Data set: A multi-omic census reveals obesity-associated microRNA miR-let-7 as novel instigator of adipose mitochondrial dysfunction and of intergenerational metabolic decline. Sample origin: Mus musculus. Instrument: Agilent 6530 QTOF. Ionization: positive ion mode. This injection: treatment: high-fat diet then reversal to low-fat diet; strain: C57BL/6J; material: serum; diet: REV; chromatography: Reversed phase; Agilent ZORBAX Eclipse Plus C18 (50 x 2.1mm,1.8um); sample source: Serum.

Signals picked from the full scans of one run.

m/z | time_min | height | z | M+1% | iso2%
458.281 | 7.23 | 1.2e3 | - | - | -
121.172 | 7.23 | 1.2e3 | - | - | -
522.354 | 7.23 | 9.7e2 | - | - | -
902.425 | 7.23 | 7.7e2 | 1 | 43 | -
443.300 | 7.24 | 1.3e3 | - | - | -
484.382 | 7.25 | 1.4e3 | - | - | -
997.688 | 7.25 | 8.6e2 | - | - | -
178.123 | 7.25 | 7.6e2 | - | - | -
443.308 | 7.25 | 1.4e3 | - | - | -
422.326 | 7.25 | 1.2e3 | - | - | -
444.325 | 7.25 | 9.9e2 | - | - | -
257.301 | 7.25 | 8.6e2 | - | - | -
917.398 | 7.25 | 8.2e2 | - | - | -
449.287 | 7.25 | 7.0e2 | - | - | -
440.358 | 7.26 | 2.3e3 | - | - | -
352.319 | 7.26 | 1.9e3 | - | - | -
406.277 | 7.26 | 1.9e3 | - | - | -
129.019 | 7.26 | 1.1e3 | - | - | -
400.303 | 7.26 | 8.6e2 | - | - | -
405.281 | 7.26 | 8.3e2 | - | - | -
385.209 | 7.26 | 2.6e3 | - | - | -
291.256 | 7.26 | 9.3e2 | - | - | -
396.333 | 7.27 | 2.2e3 | 1 | 28 | -
401.289 | 7.27 | 1.7e3 | - | - | -
485.192 | 7.27 | 1.0e3 | - | - | -
417.299 | 7.27 | 1.7e3 | - | - | -
308.282 | 7.27 | 1.5e3 | - | - | -
455.305 | 7.27 | 1.0e3 | - | - | -
257.306 | 7.27 | 8.3e2 | - | - | -
304.297 | 7.27 | 7.4e2 | - | - | -
313.236 | 7.28 | 2.1e3 | 1 | 32 | -
291.252 | 7.28 | 1.3e3 | - | - | -
480.241 | 7.28 | 1.3e3 | - | - | -
353.329 | 7.28 | 9.0e2 | - | - | -
195.125 | 7.28 | 7.9e2 | - | - | -
943.991 | 7.28 | 2.1e3 | 1 | 24 | -
261.133 | 7.28 | 9.7e2 | - | - | -
143.958 | 7.29 | 1.1e3 | - | - | -
243.132 | 7.29 | 8.2e2 | - | - | -
184.985 | 7.29 | 3.4e3 | - | - | -
227.124 | 7.29 | 2.4e3 | - | - | -
147.078 | 7.29 | 1.3e3 | - | - | -
186.979 | 7.29 | 9.8e2 | - | - | -
99.969 | 7.29 | 7.5e2 | - | - | -
173.078 | 7.29 | 7.0e2 | - | - | -
205.085 | 7.30 | 3.0e3 | - | - | -
122.093 | 7.30 | 1.6e3 | - | - | -
301.141 | 7.30 | 1.1e3 | - | - | -
186.982 | 7.30 | 9.1e2 | - | - | -
243.136 | 7.30 | 8.5e2 | - | - | -
90.935 | 7.30 | 7.4e2 | - | - | -
118.087 | 7.30 | 7.0e2 | - | - | -
100.156 | 7.31 | 1.6e3 | - | - | -
150.026 | 7.31 | 1.0e3 | - | - | -
100.183 | 7.31 | 9.0e2 | - | - | -
410.349 | 7.31 | 1.2e3 | - | - | -
195.122 | 7.31 | 9.1e2 | - | - | -
341.282 | 7.31 | 6.9e2 | - | - | -
410.344 | 7.32 | 1.3e3 | - | - | -
121.169 | 7.32 | 9.9e2 | - | - | -
322.292 | 7.32 | 6.8e2 | - | - | -
415.299 | 7.32 | 1.3e3 | 1 | 33 | -
371.276 | 7.33 | 1.3e3 | - | - | -
426.312 | 7.33 | 7.1e2 | - | - | -
135.002 | 7.33 | 7.7e2 | - | - | -
366.322 | 7.34 | 1.0e3 | - | - | -
276.167 | 7.34 | 9.3e2 | - | - | -
371.281 | 7.34 | 1.3e3 | - | - | -
917.400 | 7.34 | 1.2e3 | 1 | 49 | -
158.151 | 7.34 | 7.1e2 | - | - | -
434.334 | 7.35 | 1.8e3 | - | - | -
145.079 | 7.35 | 1.5e3 | - | - | -
342.372 | 7.35 | 1.3e3 | 1 | 37 | -
275.163 | 7.36 | 4.0e3 | - | - | -
114.065 | 7.36 | 1.2e3 | - | - | -
340.359 | 7.36 | 1.9e3 | - | - | -
352.341 | 7.37 | 1.2e3 | - | - | -
455.309 | 7.37 | 9.7e2 | - | - | -
327.248 | 7.37 | 8.0e2 | - | - | -
294.180 | 7.37 | 7.7e2 | - | - | -
145.115 | 7.37 | 8.1e2 | - | - | -
441.524 | 7.37 | 7.7e2 | - | - | -
327.188 | 7.37 | 7.1e2 | - | - | -
279.161 | 7.38 | 8.6e2 | - | - | -
860.606 | 7.38 | 2.8e3 | - | - | -
458.277 | 7.38 | 1.4e3 | - | - | -
899.443 | 7.38 | 1.3e3 | - | - | -
894.484 | 7.38 | 9.7e2 | - | - | -
901.423 | 7.39 | 2.7e3 | 1 | 57 | -
422.322 | 7.39 | 1.4e3 | - | - | -
896.466 | 7.39 | 1.4e3 | - | - | -
178.122 | 7.39 | 6.9e2 | - | - | -
978.606 | 7.39 | 8.6e2 | 1 | 76 | -
257.302 | 7.39 | 8.3e2 | - | - | -
227.127 | 7.40 | 1.6e3 | - | - | -
485.186 | 7.40 | 1.3e3 | - | - | -
145.985 | 7.41 | 2.1e3 | - | - | -
896.458 | 7.41 | 1.2e3 | - | - | -
319.223 | 7.42 | 1.2e3 | - | - | -
276.170 | 7.42 | 1.0e3 | - | - | -
405.298 | 7.42 | 7.4e2 | - | - | -
447.345 | 7.42 | 1.5e3 | - | - | -
501.161 | 7.42 | 7.5e2 | - | - | -
407.217 | 7.42 | 7.3e2 | - | - | -
328.380 | 7.43 | 8.0e2 | - | - | -
379.265 | 7.43 | 8.0e2 | - | - | -
158.154 | 7.43 | 7.9e2 | - | - | -
497.335 | 7.43 | 7.6e2 | - | - | -
167.034 | 7.43 | 7.5e2 | - | - | -
430.916 | 7.43 | 7.0e2 | - | - | -
270.243 | 7.44 | 1.2e3 | - | - | -
997.691 | 7.44 | 7.5e2 | - | - | -
898.602 | 7.44 | 1.3e3 | 1 | 53 | -
545.339 | 7.44 | 9.1e2 | - | - | -
271.152 | 7.44 | 7.4e2 | - | - | -
332.208 | 7.44 | 6.9e2 | - | - | -
443.310 | 7.45 | 1.5e3 | - | - | -
114.066 | 7.45 | 1.0e3 | - | - | -
518.327 | 7.45 | 1.0e3 | 1 | 42 | -
544.338 | 7.45 | 2.2e3 | 1 | 46 | -
455.305 | 7.46 | 8.3e2 | - | - | -
875.517 | 7.46 | 8.1e2 | - | - | -
854.584 | 7.47 | 3.8e3 | 1 | 48 | 16
229.273 | 7.47 | 7.5e2 | - | - | -
341.284 | 7.47 | 1.1e3 | - | - | -
130.159 | 7.48 | 3.8e3 | - | - | -
391.289 | 7.48 | 9.4e2 | - | - | -
455.311 | 7.48 | 8.3e2 | - | - | -
815.513 | 7.48 | 3.0e3 | 1 | 45 | -
443.303 | 7.48 | 2.2e3 | - | - | -
399.272 | 7.48 | 1.1e3 | - | - | -
832.491 | 7.48 | 7.7e2 | - | - | -
485.193 | 7.49 | 1.1e3 | - | - | -
261.133 | 7.49 | 9.3e2 | - | - | -
352.336 | 7.49 | 8.1e2 | - | - | -
894.482 | 7.49 | 1.6e3 | - | - | -
122.093 | 7.50 | 1.5e3 | - | - | -
483.247 | 7.50 | 1.1e3 | - | - | -
788.465 | 7.50 | 9.0e2 | 1 | 54 | -
121.169 | 7.50 | 8.7e2 | - | - | -
145.110 | 7.50 | 7.8e2 | - | - | -
771.486 | 7.50 | 3.3e3 | 1 | 51 | 18
787.461 | 7.50 | 1.8e3 | 1 | 46 | 28
339.272 | 7.50 | 8.8e2 | - | - | -
478.292 | 7.50 | 7.5e2 | - | - | -
276.171 | 7.51 | 1.1e3 | - | - | -
379.260 | 7.51 | 8.0e2 | - | - | -
516.357 | 7.52 | 7.6e2 | 1 | 51 | -
147.077 | 7.52 | 7.2e2 | - | - | -
769.540 | 7.52 | 7.0e2 | - | - | -
743.435 | 7.52 | 1.4e3 | 1 | 49 | 25
480.239 | 7.52 | 1.1e3 | - | - | -
727.461 | 7.53 | 3.0e3 | 1 | 51 | 13
516.347 | 7.53 | 8.2e2 | - | - | -
699.410 | 7.53 | 1.2e3 | 1 | 39 | -
485.190 | 7.53 | 1.1e3 | - | - | -
683.435 | 7.54 | 2.6e3 | 1 | 47 | -
485.197 | 7.54 | 1.2e3 | - | - | -
811.566 | 7.54 | 1.2e3 | - | - | -
261.128 | 7.54 | 1.0e3 | - | - | -
545.341 | 7.54 | 9.2e2 | - | - | -
426.305 | 7.54 | 9.1e2 | - | - | -
496.338 | 7.54 | 8.8e2 | - | - | -
90.508 | 7.54 | 7.8e2 | - | - | -
340.358 | 7.54 | 1.9e3 | - | - | -
472.326 | 7.54 | 1.2e3 | - | - | -
352.341 | 7.54 | 9.9e2 | - | - | -
114.069 | 7.54 | 8.8e2 | - | - | -
124.086 | 7.55 | 7.4e2 | - | - | -
477.282 | 7.55 | 7.0e2 | - | - | -
639.409 | 7.55 | 1.9e3 | 1 | 43 | -
341.283 | 7.55 | 1.1e3 | 1 | 34 | -
655.378 | 7.55 | 1.0e3 | - | - | -
501.171 | 7.55 | 8.1e2 | - | - | -
441.191 | 7.56 | 3.0e3 | - | - | -
455.307 | 7.56 | 1.1e3 | - | - | -
405.289 | 7.56 | 7.4e2 | - | - | -
1036.652 | 7.56 | 9.1e2 | - | - | -
273.166 | 7.56 | 6.8e2 | - | - | -
915.417 | 7.57 | 1.8e3 | 1 | 55 | 33
428.299 | 7.57 | 1.4e3 | - | - | -
901.442 | 7.57 | 1.1e3 | - | - | -
391.282 | 7.57 | 9.5e2 | - | - | -
339.267 | 7.57 | 8.7e2 | - | - | -
595.384 | 7.58 | 1.6e3 | 1 | 38 | -
500.358 | 7.58 | 8.9e2 | - | - | -
551.354 | 7.58 | 1.8e3 | - | - | -
271.150 | 7.58 | 8.5e2 | - | - | -
100.184 | 7.58 | 7.4e2 | - | - | -
546.399 | 7.59 | 4.2e3 | 1 | 38 | -
507.330 | 7.59 | 2.1e3 | - | - | -
276.169 | 7.59 | 1.1e3 | - | - | -
523.339 | 7.59 | 8.8e2 | - | - | -
502.375 | 7.60 | 3.2e3 | 1 | 40 | -
370.298 | 7.60 | 2.3e3 | - | - | -
276.167 | 7.60 | 1.1e3 | - | - | -
458.344 | 7.60 | 3.6e3 | - | - | -
375.251 | 7.60 | 3.2e3 | - | - | -
414.321 | 7.60 | 2.9e3 | 1 | 34 | -
463.302 | 7.60 | 2.9e3 | - | - | -
370.294 | 7.60 | 2.5e3 | - | - | -
422.327 | 7.60 | 1.6e3 | - | - | -
182.190 | 7.60 | 1.2e3 | - | - | -
459.338 | 7.60 | 1.2e3 | - | - | -
435.245 | 7.61 | 7.7e2 | - | - | -
435.252 | 7.61 | 1.1e3 | - | - | -
459.331 | 7.61 | 1.1e3 | - | - | -
323.124 | 7.61 | 9.8e2 | - | - | -
352.342 | 7.61 | 8.1e2 | - | - | -
65.019 | 7.61 | 7.4e2 | - | - | -
366.318 | 7.62 | 7.7e2 | - | - | -
368.429 | 7.62 | 7.6e2 | - | - | -
385.293 | 7.63 | 9.4e2 | - | - | -
261.131 | 7.63 | 1.2e3 | - | - | -
485.189 | 7.63 | 1.0e3 | - | - | -
184.984 | 7.64 | 1.2e3 | - | - | -
501.161 | 7.64 | 9.2e2 | - | - | -
145.115 | 7.64 | 7.5e2 | - | - | -
114.066 | 7.64 | 1.0e3 | - | - | -
128.152 | 7.64 | 7.3e2 | - | - | -
458.274 | 7.65 | 1.4e3 | - | - | -
844.517 | 7.65 | 1.3e3 | 1 | 55 | 45
399.211 | 7.65 | 1.0e3 | - | - | -
501.170 | 7.65 | 9.5e2 | - | - | -
425.219 | 7.65 | 8.8e2 | - | - | -
360.342 | 7.65 | 8.6e2 | - | - | -
124.086 | 7.65 | 7.2e2 | - | - | -
229.272 | 7.65 | 7.1e2 | - | - | -
485.194 | 7.65 | 1.2e3 | - | - | -
352.337 | 7.65 | 8.3e2 | - | - | -
800.493 | 7.66 | 1.2e3 | - | - | -
663.451 | 7.66 | 1.1e3 | - | - | -
861.609 | 7.66 | 9.0e2 | - | - | -
195.125 | 7.66 | 8.9e2 | - | - | -
271.154 | 7.66 | 8.7e2 | - | - | -
273.169 | 7.66 | 7.6e2 | - | - | -
339.272 | 7.67 | 9.8e2 | - | - | -
407.204 | 7.67 | 7.0e2 | - | - | -
406.203 | 7.68 | 1.6e3 | - | - | -
145.079 | 7.68 | 1.3e3 | - | - | -
143.033 | 7.68 | 2.8e3 | - | - | -
341.357 | 7.68 | 7.0e2 | - | - | -
150.028 | 7.69 | 9.3e2 | - | - | -
383.202 | 7.69 | 9.2e2 | - | - | -
294.177 | 7.69 | 9.0e2 | - | - | -
145.112 | 7.69 | 6.8e2 | - | - | -
900.444 | 7.69 | 3.9e3 | - | - | -
916.420 | 7.69 | 1.9e3 | - | - | -
391.286 | 7.69 | 9.5e2 | - | - | -
664.457 | 7.69 | 7.1e2 | - | - | -
766.538 | 7.70 | 1.2e3 | - | - | -
756.470 | 7.70 | 1.0e3 | - | - | -
459.277 | 7.70 | 7.5e2 | - | - | -
195.122 | 7.70 | 7.4e2 | - | - | -
368.425 | 7.71 | 7.1e2 | - | - | -
331.206 | 7.71 | 7.0e2 | - | - | -
217.105 | 7.71 | 1.8e3 | - | - | -
590.420 | 7.71 | 7.7e2 | - | - | -
712.438 | 7.72 | 7.5e2 | - | - | -
276.167 | 7.72 | 1.2e3 | - | - | -
261.132 | 7.72 | 1.0e3 | - | - | -
685.427 | 7.72 | 7.5e2 | - | - | -
294.179 | 7.73 | 1.0e3 | - | - | -
362.927 | 7.73 | 8.5e2 | - | - | -
195.124 | 7.73 | 8.4e2 | - | - | -
480.231 | 7.74 | 1.2e3 | - | - | -
182.188 | 7.74 | 1.0e3 | - | - | -
915.414 | 7.74 | 3.4e3 | - | - | -
64.082 | 7.74 | 8.7e2 | - | - | -
263.075 | 7.74 | 7.9e2 | - | - | -
332.210 | 7.74 | 6.9e2 | - | - | -
766.530 | 7.75 | 1.2e3 | - | - | -
917.413 | 7.75 | 9.9e2 | - | - | -
121.173 | 7.75 | 8.8e2 | - | - | -
522.595 | 7.75 | 7.0e2 | - | - | -
997.693 | 7.75 | 6.9e2 | - | - | -
901.444 | 7.75 | 1.5e3 | 1 | 29 | -
135.003 | 7.75 | 8.0e2 | - | - | -
634.456 | 7.75 | 8.0e2 | - | - | -
145.079 | 7.76 | 1.3e3 | - | - | -
304.297 | 7.76 | 7.3e2 | - | - | -
227.125 | 7.77 | 1.7e3 | - | - | -
150.026 | 7.77 | 9.4e2 | - | - | -
861.617 | 7.77 | 8.4e2 | - | - | -
391.281 | 7.77 | 8.3e2 | - | - | -
121.140 | 7.77 | 1.5e3 | - | - | -
340.357 | 7.79 | 1.8e3 | - | - | -
471.284 | 7.79 | 6.9e2 | - | - | -
362.927 | 7.79 | 8.0e2 | - | - | -
147.984 | 7.80 | 8.1e2 | - | - | -
145.076 | 7.80 | 1.3e3 | - | - | -
103.132 | 7.80 | 8.5e2 | - | - | -
417.299 | 7.81 | 1.2e3 | - | - | -
217.103 | 7.81 | 1.2e3 | - | - | -
64.082 | 7.81 | 8.5e2 | - | - | -
145.115 | 7.81 | 8.1e2 | - | - | -
251.047 | 7.81 | 3.5e3 | - | - | -
434.330 | 7.81 | 1.6e3 | - | - | -
363.171 | 7.81 | 9.4e2 | - | - | -
767.528 | 7.81 | 7.0e2 | - | - | -
242.925 | 7.81 | 6.8e2 | - | - | -
455.309 | 7.82 | 8.3e2 | - | - | -
227.127 | 7.82 | 1.5e3 | - | - | -
406.206 | 7.82 | 1.1e3 | - | - | -
430.914 | 7.82 | 9.9e2 | - | - | -
340.360 | 7.83 | 1.6e3 | - | - | -
383.202 | 7.84 | 8.9e2 | - | - | -
257.305 | 7.84 | 8.4e2 | - | - | -
429.317 | 7.86 | 2.6e3 | - | - | -
182.190 | 7.86 | 1.2e3 | - | - | -
471.276 | 7.86 | 9.6e2 | - | - | -
501.165 | 7.86 | 7.8e2 | - | - | -
430.311 | 7.86 | 7.3e2 | - | - | -
900.444 | 7.86 | 6.9e2 | - | - | -
341.360 | 7.86 | 6.8e2 | - | - | -
226.952 | 7.86 | 2.6e3 | - | - | -
424.363 | 7.86 | 2.5e3 | - | - | -
391.281 | 7.86 | 1.1e3 | - | - | -
151.097 | 7.86 | 7.5e2 | - | - | -
381.340 | 7.86 | 6.9e2 | - | - | -
458.280 | 7.87 | 1.7e3 | 1 | 41 | -
336.315 | 7.87 | 1.4e3 | - | - | -
294.179 | 7.87 | 1.0e3 | - | - | -
473.336 | 7.87 | 1.0e3 | - | - | -
147.982 | 7.87 | 9.1e2 | - | - | -
386.295 | 7.87 | 7.5e2 | - | - | -
407.209 | 7.87 | 7.8e2 | - | - | -
473.345 | 7.88 | 1.2e3 | - | - | -
436.194 | 7.88 | 1.2e3 | - | - | -
363.310 | 7.88 | 1.0e3 | - | - | -
732.542 | 7.88 | 9.5e2 | 1 | 50 | -
469.254 | 7.88 | 7.3e2 | - | - | -
274.276 | 7.88 | 7.0e2 | - | - | -
342.371 | 7.89 | 1.4e3 | - | - | -
195.123 | 7.89 | 8.9e2 | - | - | -
332.329 | 7.89 | 7.0e2 | - | - | -
385.293 | 7.90 | 2.8e3 | - | - | -
90.977 | 7.90 | 2.7e3 | - | - | -
688.517 | 7.90 | 1.6e3 | 1 | 51 | -
341.271 | 7.90 | 1.4e3 | - | - | -
401.263 | 7.90 | 8.6e2 | - | - | -
430.915 | 7.90 | 8.3e2 | - | - | -
435.333 | 7.90 | 6.9e2 | - | - | -
304.301 | 7.91 | 8.4e2 | - | - | -
380.337 | 7.91 | 2.7e3 | - | - | -
391.271 | 7.91 | 1.4e3 | - | - | -
413.238 | 7.91 | 1.2e3 | - | - | -
294.941 | 7.91 | 8.2e2 | - | - | -
471.269 | 7.91 | 7.6e2 | - | - | -
122.092 | 7.92 | 1.2e3 | - | - | -
271.153 | 7.92 | 7.0e2 | - | - | -
644.493 | 7.93 | 2.3e3 | 1 | 43 | -
485.197 | 7.93 | 1.3e3 | - | - | -
273.224 | 7.93 | 1.9e3 | - | - | -
273.165 | 7.93 | 6.9e2 | - | - | -
878.479 | 7.94 | 7.6e2 | - | - | -
158.155 | 7.94 | 7.0e2 | - | - | -
217.106 | 7.95 | 1.2e3 | - | - | -
391.280 | 7.95 | 9.7e2 | - | - | -
605.417 | 7.95 | 9.1e2 | - | - | -
355.279 | 7.95 | 8.9e2 | - | - | -
590.421 | 7.95 | 7.0e2 | - | - | -
600.466 | 7.95 | 2.9e3 | 1 | 35 | -
228.268 | 7.96 | 4.1e3 | - | - | -
561.397 | 7.96 | 9.5e2 | - | - | -
355.282 | 7.96 | 8.5e2 | - | - | -
556.440 | 7.97 | 3.7e3 | 1 | 47 | -
127.110 | 7.97 | 1.2e3 | - | - | -
501.164 | 7.97 | 7.7e2 | - | - | -
427.250 | 7.98 | 2.1e3 | - | - | -
766.533 | 7.98 | 1.1e3 | - | - | -
517.371 | 7.98 | 9.1e2 | - | - | -
471.275 | 7.98 | 6.8e2 | - | - | -
443.217 | 7.98 | 1.0e3 | - | - | -
429.317 | 7.99 | 2.9e3 | 1 | 26 | -
473.342 | 7.99 | 1.8e3 | - | - | -
121.140 | 7.99 | 1.7e3 | - | - | -
790.425 | 8.00 | 7.7e2 | 1 | 60 | -
186.981 | 8.00 | 7.4e2 | - | - | -
357.241 | 8.00 | 3.1e3 | - | - | -
401.265 | 8.00 | 2.0e3 | 1 | 20 | -
480.236 | 8.00 | 1.8e3 | - | - | -
445.288 | 8.00 | 1.2e3 | - | - | -
121.169 | 8.00 | 9.7e2 | - | - | -
637.464 | 8.00 | 8.6e2 | - | - | -
659.485 | 8.00 | 7.8e2 | - | - | -
834.456 | 8.00 | 7.2e2 | - | - | -
767.528 | 8.00 | 7.2e2 | - | - | -
122.053 | 8.01 | 2.9e3 | - | - | -
184.986 | 8.01 | 1.5e3 | - | - | -
663.454 | 8.01 | 1.2e3 | - | - | -
128.151 | 8.01 | 1.1e3 | - | - | -
438.373 | 8.01 | 8.3e2 | - | - | -
615.457 | 8.01 | 6.8e2 | - | - | -
57.071 | 8.01 | 1.8e3 | - | - | -
810.552 | 8.01 | 8.3e2 | - | - | -
634.452 | 8.01 | 7.2e2 | - | - | -
195.124 | 8.02 | 1.1e3 | - | - | -
607.272 | 8.02 | 1.1e3 | 1 | 46 | -
394.352 | 8.02 | 9.8e2 | - | - | -
